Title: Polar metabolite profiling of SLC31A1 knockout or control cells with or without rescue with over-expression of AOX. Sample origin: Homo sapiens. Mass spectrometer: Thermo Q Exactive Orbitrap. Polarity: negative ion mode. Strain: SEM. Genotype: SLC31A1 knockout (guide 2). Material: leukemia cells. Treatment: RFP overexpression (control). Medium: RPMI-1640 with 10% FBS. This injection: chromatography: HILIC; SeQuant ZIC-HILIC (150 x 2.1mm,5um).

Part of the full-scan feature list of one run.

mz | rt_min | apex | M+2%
94.981 | 0.58 | 2.7e6 | -
94.981 | 0.98 | 2.8e6 | -
94.981 | 1.14 | 2.8e6 | -
357.208 | 1.50 | 5.7e6 | 3
885.557 | 1.50 | 2.8e6 | 28
283.265 | 1.55 | 3.7e6 | 3
422.997 | 1.57 | 1.0e8 | 8
379.007 | 1.57 | 9.8e7 | 8
226.018 | 1.57 | 3.5e7 | 5
153.997 | 1.57 | 2.6e7 | 4
333.014 | 1.57 | 1.2e7 | 15
306.986 | 1.57 | 9.1e6 | 8
350.976 | 1.57 | 5.3e6 | 9
242.013 | 1.57 | 5.1e6 | 5
255.233 | 1.57 | 4.9e6 | 1
847.008 | 1.57 | 4.9e6 | 24
152.989 | 1.57 | 2.1e6 | -
332.006 | 1.57 | 1.9e6 | -
349.009 | 1.57 | 1.6e6 | 6
374.246 | 1.64 | 2.2e6 | -
820.576 | 1.70 | 1.6e6 | 14
547.963 | 1.84 | 2.6e6 | 44
94.981 | 1.94 | 3.2e6 | -
157.124 | 1.99 | 1.9e6 | -
302.061 | 2.04 | 3.0e6 | -
346.051 | 2.04 | 5.2e6 | 4
138.020 | 2.17 | 1.6e6 | -
199.976 | 2.24 | 1.6e6 | -
155.986 | 2.27 | 6.9e6 | 35
161.036 | 2.27 | 2.0e6 | -
115.076 | 2.27 | 1.7e6 | -
151.051 | 2.29 | 5.0e6 | -
177.031 | 2.29 | 3.3e6 | -
138.020 | 2.29 | 1.8e6 | -
461.041 | 2.31 | 2.2e6 | -
135.057 | 2.32 | 1.2e8 | -
165.067 | 2.32 | 7.9e6 | -
237.052 | 2.32 | 5.6e6 | -
121.041 | 2.32 | 3.6e6 | -
149.036 | 2.32 | 2.2e6 | -
138.020 | 2.47 | 2.1e6 | -
170.002 | 2.49 | 4.7e6 | 32
447.975 | 2.51 | 2.5e6 | -
150.990 | 2.52 | 2.8e6 | -
646.989 | 2.52 | 2.5e6 | 16
446.972 | 2.57 | 1.3e7 | -
364.062 | 2.57 | 1.9e6 | -
178.992 | 2.64 | 6.9e7 | -
148.994 | 2.64 | 5.9e7 | -
120.999 | 2.64 | 1.6e7 | -
222.982 | 2.64 | 1.5e7 | -
194.011 | 2.64 | 1.6e6 | -
150.002 | 2.67 | 6.0e6 | -
122.007 | 2.67 | 3.6e6 | 6
180.988 | 2.69 | 3.1e6 | -
161.990 | 2.69 | 2.0e6 | -
193.008 | 2.72 | 1.6e7 | -
164.989 | 2.72 | 3.5e6 | -
147.020 | 2.72 | 3.3e6 | -
94.981 | 2.79 | 3.1e6 | -
100.040 | 2.79 | 2.8e6 | -
410.961 | 2.92 | 5.7e6 | 7
126.968 | 2.92 | 2.0e6 | -
381.970 | 2.94 | 2.3e6 | 11
122.991 | 2.99 | 4.7e6 | -
170.010 | 2.99 | 2.5e6 | -
458.910 | 3.02 | 1.4e7 | -
126.968 | 3.02 | 6.7e6 | -
256.047 | 3.02 | 3.2e6 | -
94.981 | 3.09 | 3.1e6 | -
460.905 | 3.11 | 2.3e6 | -
365.976 | 3.14 | 6.2e6 | -
126.968 | 3.16 | 8.4e6 | -
129.019 | 3.19 | 3.1e6 | -
426.938 | 3.21 | 1.3e8 | 13
122.991 | 3.21 | 1.2e7 | -
292.965 | 3.21 | 8.4e6 | -
126.968 | 3.24 | 1.0e7 | -
338.958 | 3.24 | 6.8e6 | -
94.981 | 3.24 | 3.0e6 | -
153.993 | 3.26 | 3.5e6 | -
291.957 | 3.26 | 1.6e6 | -
139.989 | 3.29 | 2.6e6 | -
429.936 | 3.30 | 2.4e6 | -
135.057 | 3.31 | 9.6e6 | -
129.019 | 3.33 | 1.5e7 | -
164.989 | 3.33 | 3.4e6 | -
111.009 | 3.33 | 2.3e6 | -
101.024 | 3.33 | 2.1e6 | -
122.991 | 3.36 | 2.5e7 | -
99.009 | 3.38 | 2.2e6 | -
153.993 | 3.41 | 6.9e6 | -
87.885 | 3.41 | 2.2e6 | -
184.961 | 3.43 | 5.9e7 | -
154.963 | 3.43 | 2.7e7 | -
228.951 | 3.43 | 7.9e6 | -
186.957 | 3.46 | 5.3e6 | -
382.948 | 3.46 | 3.2e6 | -
153.067 | 3.46 | 3.0e6 | -
618.958 | 3.46 | 1.6e6 | -
